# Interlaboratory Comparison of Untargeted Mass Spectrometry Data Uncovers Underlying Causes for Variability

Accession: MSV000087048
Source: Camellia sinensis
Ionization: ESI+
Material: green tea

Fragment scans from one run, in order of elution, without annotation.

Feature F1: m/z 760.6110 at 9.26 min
184.074 999
185.078 69

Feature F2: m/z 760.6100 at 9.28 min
184.074 999
185.077 84

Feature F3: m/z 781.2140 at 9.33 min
146.983 23
184.074 999
185.076 50
291.189 27
313.273 44
363.212 32
385.180 36
539.392 20
599.496 36
601.449 40
603.458 29
723.492 78
724.501 24

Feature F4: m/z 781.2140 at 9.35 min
146.981 22
184.074 999
185.073 51
289.176 48
313.274 79
363.220 83
539.405 31
601.446 217
602.448 66
701.378 22
721.483 36
723.500 65
724.509 30
779.589 29

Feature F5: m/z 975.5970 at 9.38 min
974.525 7
975.466 11
975.564 999
975.672 10
975.725 8

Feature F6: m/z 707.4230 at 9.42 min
706.506 7
707.320 8
707.397 999
707.486 42

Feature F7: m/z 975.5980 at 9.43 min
974.560 6
975.456 7
975.562 999
975.724 6

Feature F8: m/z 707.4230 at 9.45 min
706.511 24
707.398 999
707.487 55

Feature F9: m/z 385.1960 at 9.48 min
69.073 332
97.100 360
105.069 581
111.046 299
124.115 290
301.156 323
324.325 999
326.967 353
343.008 355
343.132 317
344.020 272
344.141 440

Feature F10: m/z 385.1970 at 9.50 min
71.086 330
105.072 552
128.077 258
129.056 250
133.101 263
153.093 233
172.101 246
207.146 365
247.242 304
283.255 258
324.329 999
325.333 344
326.293 339
326.343 234
371.297 398

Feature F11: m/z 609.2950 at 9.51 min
143.083 226
239.181 217
283.265 672
303.049 207
333.244 209
385.176 609
401.150 302
463.301 731
463.326 271
531.236 273
549.240 297
559.243 302
578.239 207
591.246 363
591.266 999
592.260 849

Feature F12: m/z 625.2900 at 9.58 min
133.087 780
219.173 469
275.200 376
335.259 850
349.239 412
401.150 359
415.249 980
457.225 337
538.264 699
566.245 534
609.443 910
609.473 545
610.451 999
611.373 318

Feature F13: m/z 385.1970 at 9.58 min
105.070 511
107.968 243
135.116 353
137.129 370
247.242 656
324.323 332
325.323 383
325.339 330
327.961 260
343.124 683
343.233 222
344.008 215
344.134 396
366.332 480
367.338 321
371.300 443
385.195 999

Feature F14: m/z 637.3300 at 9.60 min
393.086 22
525.181 115
581.242 999
582.245 352
583.248 63

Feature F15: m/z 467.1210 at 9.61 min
365.194 78
385.179 999
386.183 246
387.178 66
425.215 262
425.325 59
426.216 92
427.246 34
429.262 25
429.294 23

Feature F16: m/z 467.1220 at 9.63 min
365.197 64
385.179 999
386.184 232
387.180 78
425.215 349
425.327 55
426.218 117
426.329 21
427.226 50
427.249 85
428.255 23
429.255 23
429.296 30

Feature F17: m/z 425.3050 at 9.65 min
315.119 61
365.193 275
366.195 59
385.178 999
386.181 210
387.171 54

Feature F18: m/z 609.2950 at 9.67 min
463.309 29
531.238 142
532.242 54
559.235 80
560.237 39
591.261 999
592.263 425
593.264 76

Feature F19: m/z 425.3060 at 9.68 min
281.135 75
301.142 64
315.124 79
343.133 42
365.193 354
366.194 61
385.179 999
386.184 216
387.178 59

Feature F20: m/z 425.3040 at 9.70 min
109.100 23
281.135 56
301.140 80
315.120 68
324.328 22
343.132 48
365.193 329
366.198 78
369.153 31
385.179 999
386.180 185
387.174 72
387.193 24
388.184 23

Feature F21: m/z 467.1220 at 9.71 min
365.196 61
385.178 999
386.183 211
387.177 68
388.180 21
425.214 338
425.321 67
426.219 103
426.326 25
427.243 55
429.261 49
429.300 21

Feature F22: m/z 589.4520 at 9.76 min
117.091 621
506.140 370
527.120 572
533.260 999
549.371 520

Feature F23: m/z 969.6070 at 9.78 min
968.557 14
968.735 6
969.575 999
969.668 30

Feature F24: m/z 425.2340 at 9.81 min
57.070 23
156.136 37
281.134 36
281.146 20
301.138 49
315.120 23
324.325 21
343.131 74
365.194 298
366.199 61
383.238 280
384.238 100
385.178 999
385.234 92
386.182 225
387.171 61
387.193 21

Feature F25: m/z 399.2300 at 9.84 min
57.070 247
156.138 999
199.073 520
243.072 453
283.267 314
296.297 463
300.144 232
357.146 384
358.151 257

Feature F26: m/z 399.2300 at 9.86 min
57.069 393
101.096 198
129.020 220
143.009 259
156.139 999
185.080 364
199.075 965
243.072 520
259.154 167
283.261 714
296.296 952
297.298 207
299.162 525
300.141 228
300.167 240
311.294 310
357.147 764
358.150 423
359.220 164
382.406 181

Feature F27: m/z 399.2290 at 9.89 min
83.086 343
100.074 204
101.097 338
129.020 336
139.004 226
156.139 576
157.014 257
157.140 178
171.137 193
185.082 718
199.074 999
243.074 214
283.262 870
296.297 953
299.162 678
300.140 159
311.292 369
312.298 169
315.151 262
357.130 160
357.151 795
358.149 486
359.154 196
359.214 300

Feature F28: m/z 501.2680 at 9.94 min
357.146 193
381.303 188
385.170 276
429.302 298
459.286 314
459.363 403
460.365 237
461.221 202
461.365 999
461.413 212
462.363 315
462.402 209
463.195 310
463.289 300
463.345 340
463.372 473
463.401 215
464.349 241

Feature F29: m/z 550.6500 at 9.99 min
133.087 861
294.281 504
313.183 999
371.160 756
385.179 995
511.379 506
511.417 562

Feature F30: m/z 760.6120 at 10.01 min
184.074 999
185.078 73
